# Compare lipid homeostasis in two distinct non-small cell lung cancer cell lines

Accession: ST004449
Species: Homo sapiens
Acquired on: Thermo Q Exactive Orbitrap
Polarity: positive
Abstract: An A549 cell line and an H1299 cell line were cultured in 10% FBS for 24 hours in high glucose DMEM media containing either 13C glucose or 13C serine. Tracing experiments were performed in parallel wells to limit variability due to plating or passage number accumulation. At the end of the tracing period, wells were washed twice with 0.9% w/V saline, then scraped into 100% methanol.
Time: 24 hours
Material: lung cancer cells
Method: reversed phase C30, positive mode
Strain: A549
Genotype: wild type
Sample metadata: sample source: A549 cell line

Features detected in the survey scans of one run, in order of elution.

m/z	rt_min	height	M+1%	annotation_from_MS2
850.7818	23.57	1.4e6	-
796.7393	23.58	1.6e6	55	TG 46:0, C49H94O6 [M+NH4]+
953.8280	23.78	4.4e6	68
981.8563	23.78	2.4e6	72
952.8274	23.78	1.5e6	-
950.8169	23.79	1.7e6	66
965.8688	23.82	1.4e6	76
926.8153	23.82	1.3e6	-
929.8244	23.84	2.5e6	70
927.8137	23.84	2.4e6	76
939.8528	23.84	2.2e6	57
937.8474	23.84	2.0e6	68
935.8412	23.84	1.7e6	80
941.8633	23.84	1.5e6	47
969.8865	23.85	1.8e6	35
930.8446	24.06	1.6e6	-
902.8174	24.08	3.4e6	70	TG 54:3, C57H104O6 [M+NH4]+
933.8564	24.08	2.1e6	71
905.8283	24.09	6.9e6	59
911.8527	24.11	1.5e6	-
931.8441	24.11	1.3e6	70
907.8385	24.12	5.3e6	58
904.8285	24.12	3.3e6	-
371.0540	24.12	2.3e6	-
913.8588	24.12	2.1e6	75
919.8820	24.12	1.9e6	50
912.8560	24.12	1.5e6	-
879.8121	24.14	1.1e7	64
876.8019	24.14	6.5e6	63	TG 52:2, C55H102O6 [M+NH4]+
887.8395	24.14	5.4e6	74
885.8328	24.14	4.3e6	85
883.8266	24.14	3.1e6	-
884.8295	24.14	2.9e6	-
915.8661	24.14	2.5e6	65
891.8544	24.15	4.6e6	58
895.8702	24.15	2.0e6	70
863.8299	24.19	5.6e6	63
853.7963	24.19	5.6e6	66
861.8230	24.19	5.0e6	74
850.7861	24.19	4.3e6	54
860.8196	24.19	3.4e6	-
871.8573	24.19	2.8e6	68
857.8099	24.19	2.3e6	-
858.8132	24.19	2.3e6	-
899.8840	24.19	1.5e6	74
859.8164	24.21	3.8e6	-
867.8442	24.21	3.6e6	66
875.8717	24.21	2.1e6	52
845.8408	24.25	1.5e6	65
841.8276	24.25	1.5e6	61
955.8439	24.25	1.4e6	67
824.7703	24.26	2.1e6	64
837.8136	24.26	1.5e6	63
369.3513	24.45	4.3e6	28
714.6183	24.45	3.1e6	56
893.8275	24.48	1.3e6	58
933.8602	24.76	1.9e6	72
935.8700	24.82	3.2e6	53
932.8600	24.82	1.4e6	-
904.8331	24.83	3.2e6	63	TG 54:2, C57H106O6 [M+NH4]+
907.8434	24.84	7.1e6	61
915.8717	24.84	2.6e6	83
369.3512	24.84	2.2e6	32
914.8680	24.84	2.0e6	-
913.8652	24.84	1.9e6	-
947.9126	24.84	1.7e6	-
917.8788	24.86	3.2e6	74
921.8950	24.89	2.4e6	58
881.8276	24.90	5.7e6	70
887.8476	24.90	3.3e6	86
891.8612	24.92	5.1e6	65
889.8545	24.92	4.3e6	81
895.8760	24.92	3.3e6	62
878.8172	24.92	3.2e6	62	TG 52:1, C55H104O6 [M+NH4]+
885.8412	24.92	2.4e6	82
899.8893	24.92	2.4e6	76
903.9036	24.92	1.8e6	64
863.8386	24.97	1.7e6	68
871.8655	24.97	1.5e6	70
875.8795	24.97	1.4e6	77
867.8524	24.99	2.2e6	55
865.8449	24.99	2.0e6	78
852.8014	24.99	1.5e6	60
855.8114	24.99	1.3e6	70
369.3513	25.40	2.7e6	31
935.8750	25.54	1.4e6	66
937.8826	25.55	1.7e6	54
909.8591	25.62	1.9e6	82
919.8926	25.62	1.5e6	71
540.3321	25.65	1.9e6	-
880.8328	25.72	1.5e6	57	TG 52:0, C55H106O6 [M+NH4]+
369.3513	26.22	1.4e7	26
965.9133	26.25	1.9e6	37
369.3514	26.46	8.1e6	28
908.8645	26.47	1.7e6	71	TG 54:0, C57H110O6 [M+NH4]+
639.5815	27.24	1.3e6	-
700.6068	28.04	2.0e6	-
665.5964	28.84	4.1e6	-
761.6965	28.88	5.0e6	-
985.8814	28.95	6.6e6	-
702.6443	28.95	5.0e6	-
702.6446	29.26	4.8e6	-
732.6607	29.33	5.1e6	-
384.3258	29.34	1.9e6	-
701.6189	29.44	2.2e8	49
685.6240	29.44	1.3e8	48	C44H81N2O3+
681.6508	29.44	1.0e8	46	C42H85N2O4+
657.5930	29.44	2.0e7	-	C42H77N2O3+
683.6094	29.44	9.9e6	-
717.6139	29.44	5.8e6	54
713.6547	29.44	5.2e6	60
729.6498	29.44	4.9e6	-
361.2218	29.44	3.2e6	-	Tributyl citrate, C18H32O7 [M+H]+
742.6822	29.44	2.4e6	-
403.2324	29.44	2.4e6	-
659.6000	29.44	2.2e6	-
512.3007	29.44	1.9e6	-
664.4571	29.46	1.4e6	-
697.6435	29.46	1.3e6	-
986.8843	29.61	1.9e6	-
667.6130	29.63	6.9e6	-
716.6661	29.63	5.5e6	-
419.3153	29.63	5.3e6	-	C26H43O4+
684.6124	29.63	4.8e6	-
663.6401	29.63	1.8e6	-
641.5980	29.63	1.7e6	-	C42H77N2O2+
370.2010	29.89	2.4e6	-	C22H28NO4+
666.5996	30.06	2.2e6	-
733.6642	30.18	2.7e6	-
760.6935	30.30	8.8e6	-
968.8830	30.33	4.6e6	-
658.5966	30.57	8.9e6	-
354.2847	30.60	1.6e6	-	C17H40NO6+
497.4676	30.87	1.3e6	-
744.6977	30.97	6.6e6	54
704.6290	30.97	5.2e6	-
717.6682	30.97	2.8e6	27
743.6816	30.98	1.8e6	-
637.6241	31.18	4.2e6	-	C40H81N2O3+
420.3186	31.35	1.6e6	-
638.6274	31.38	1.8e6	-
338.3414	31.80	2.0e6	-	C22H44NO+
725.6879	31.80	1.6e6	-
762.7013	31.86	1.4e6	-
238.0862	31.94	2.2e6	-
271.2200	32.20	1.3e6	-
209.2011	32.24	1.3e6	-
702.6447	32.45	4.7e6	-
237.0828	32.49	2.1e7	-
239.2480	32.73	1.7e6	-
253.0777	32.93	1.7e6	-
745.6574	33.04	5.1e6	-
759.6734	33.14	2.3e6	-
775.7111	33.77	1.7e6	-
774.7080	33.82	3.0e6	-
723.6020	33.89	9.0e6	56
707.6057	33.89	2.7e6	43
702.6479	34.12	5.3e6	-
739.5736	34.28	4.7e6	52
448.2903	34.28	2.5e6	-
